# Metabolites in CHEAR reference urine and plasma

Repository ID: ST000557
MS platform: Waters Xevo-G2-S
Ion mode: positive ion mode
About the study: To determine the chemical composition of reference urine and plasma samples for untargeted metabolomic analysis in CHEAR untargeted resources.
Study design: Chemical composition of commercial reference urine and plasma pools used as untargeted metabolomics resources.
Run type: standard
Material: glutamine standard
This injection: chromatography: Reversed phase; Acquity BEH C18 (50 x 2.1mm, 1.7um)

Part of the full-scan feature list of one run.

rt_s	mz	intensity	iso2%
281	585.056	6.2e2	-
281	157.088	6.0e2	-
281	312.017	5.8e2	-
281	195.534	5.7e2	-
281	81.520	4.7e2	-
281	171.102	3.1e2	-
281	251.076	3.0e2	-
281	271.055	2.0e2	-
282	331.204	6.3e2	-
282	399.013	5.3e2	-
282	118.095	4.7e2	-
282	236.936	4.7e2	-
282	154.071	4.4e2	-
282	172.104	3.6e2	-
282	390.077	3.6e2	-
282	141.982	3.5e2	-
282	239.048	3.1e2	-
282	144.993	2.5e2	-
282	115.051	2.5e2	-
283	139.989	9.2e2	-
283	251.061	4.8e2	-
283	582.091	4.0e2	-
283	327.987	3.9e2	-
283	390.050	2.2e2	-
284	139.984	5.4e2	-
284	184.034	3.3e2	-
285	172.113	5.7e2	-
285	174.955	5.0e2	-
285	259.012	4.9e2	-
285	312.024	4.6e2	-
285	255.939	4.3e2	-
285	139.016	3.1e2	-
285	253.097	3.0e2	-
285	298.031	2.9e2	-
286	350.985	7.8e2	-
286	547.090	6.8e2	-
286	186.550	5.2e2	-
286	525.118	4.1e2	-
286	217.106	2.3e2	-
286	776.177	1.8e2	-
287	288.924	6.9e2	-
287	141.958	4.9e2	-
287	377.043	2.7e2	-
287	239.036	2.5e2	-
287	159.973	2.1e2	-
288	501.106	9.3e2	-
288	271.039	6.7e2	-
288	337.102	5.1e2	-
288	182.999	4.8e2	-
288	353.998	3.4e2	-
288	194.532	3.1e2	-
288	97.990	2.6e2	-
289	413.094	8.9e2	-
289	364.014	6.1e2	-
289	175.030	5.1e2	-
289	255.956	3.3e2	-
290	297.032	6.8e2	-
290	172.953	5.2e2	-
290	251.071	4.1e2	-
290	230.148	4.0e2	-
290	236.951	3.3e2	-
290	311.985	2.6e2	-
290	183.988	2.4e2	-
290	582.073	1.5e2	-
291	141.962	7.7e2	-
291	279.113	6.4e2	-
291	141.984	4.4e2	-
291	273.040	4.4e2	-
291	184.039	4.3e2	-
291	274.081	3.9e2	-
291	168.083	3.5e2	-
291	140.073	3.4e2	-
291	541.075	3.3e2	-
292	160.086	5.5e2	-
292	112.020	5.2e2	-
292	220.930	5.0e2	-
292	236.932	4.4e2	-
292	523.099	2.9e2	-
292	356.898	1.7e2	-
293	236.942	7.6e2	-
293	585.044	6.5e2	-
293	174.959	4.1e2	-
293	350.995	4.1e2	-
293	327.982	3.7e2	-
293	391.079	2.8e2	-
293	291.041	1.9e2	-
294	327.976	6.1e2	-
294	390.057	3.3e2	-
294	111.038	2.8e2	-
295	254.080	8.9e2	-
295	254.054	8.4e2	-
295	290.002	7.0e2	-
295	195.541	7.0e2	-
295	399.022	7.0e2	-
295	194.121	6.5e2	-
295	186.546	5.5e2	-
295	230.140	2.9e2	-
295	115.059	2.3e2	-
296	390.088	4.2e2	-
296	171.151	4.1e2	-
296	144.003	4.0e2	-
296	351.002	3.2e2	-
296	563.071	2.9e2	-
296	236.036	2.7e2	-
297	172.956	8.2e2	-
297	390.077	6.7e2	-
297	158.008	3.8e2	-
297	174.947	2.3e2	-
298	259.015	8.1e2	-
298	90.529	7.6e2	-
298	525.091	5.1e2	-
298	195.551	3.7e2	-
299	154.068	7.3e2	-
299	311.995	6.8e2	-
299	238.049	6.0e2	-
299	372.081	5.7e2	-
299	502.109	4.7e2	-
299	501.086	3.9e2	-
300	259.021	9.3e2	-
300	178.115	6.1e2	-
300	111.024	5.3e2	-
300	399.040	4.2e2	-
300	399.010	3.5e2	-
300	140.064	3.5e2	-
300	341.961	2.2e2	-
300	364.003	2.2e2	-
301	272.036	7.6e2	-
301	585.054	6.7e2	-
301	220.933	5.1e2	-
302	501.095	8.3e2	-
302	172.965	7.5e2	-
302	239.062	5.1e2	-
302	569.046	3.8e2	-
302	158.001	3.4e2	-
302	631.034	3.0e2	-
303	350.991	5.4e2	-
303	110.018	5.0e2	-
303	226.949	3.3e2	-
303	154.074	3.0e2	-
304	569.059	8.5e2	-
304	272.026	6.6e2	-
304	547.096	5.0e2	-
304	501.073	1.8e2	-
305	288.924	8.6e2	-
305	157.085	6.0e2	-
305	337.107	5.6e2	-
305	525.118	5.4e2	-
305	582.097	4.7e2	-
305	502.118	3.6e2	-
305	425.984	3.2e2	-
305	292.031	2.5e2	-
305	171.988	2.2e2	-
305	601.044	2.1e2	-
305	292.006	1.9e2	-
306	111.020	7.0e2	-
306	194.521	5.7e2	-
306	154.062	4.5e2	-
306	526.106	3.3e2	-
306	146.057	1.7e2	-
307	184.983	6.3e2	-
307	399.034	6.0e2	-
307	252.213	5.9e2	-
307	90.525	4.9e2	-
307	523.093	4.0e2	-
307	493.976	4.0e2	-
307	288.903	3.5e2	-
307	146.063	2.9e2	-
307	271.912	2.1e2	-
308	501.140	5.1e2	-
308	276.054	5.0e2	-
308	110.014	3.6e2	-
308	216.924	3.0e2	-
308	604.097	2.9e2	-
308	271.027	2.7e2	-
308	135.997	2.6e2	-
308	350.891	2.5e2	-
309	144.986	5.8e2	-
309	172.118	5.6e2	-
309	160.083	4.0e2	-
309	350.974	3.9e2	-
310	236.079	6.0e2	-
310	140.069	3.9e2	-
310	184.992	3.6e2	-
310	502.103	3.5e2	-
310	159.967	3.5e2	-
310	298.034	3.3e2	-
310	128.065	3.3e2	-
310	156.083	2.6e2	-
311	254.057	8.8e2	-
311	353.983	5.7e2	-
311	158.003	4.1e2	-
311	229.161	3.3e2	-
311	483.950	3.3e2	-
311	776.153	2.2e2	-
311	393.212	2.1e2	-
312	141.985	5.2e2	-
312	186.529	4.3e2	-
313	157.088	9.0e2	-
313	194.525	6.2e2	-
313	186.948	6.0e2	-
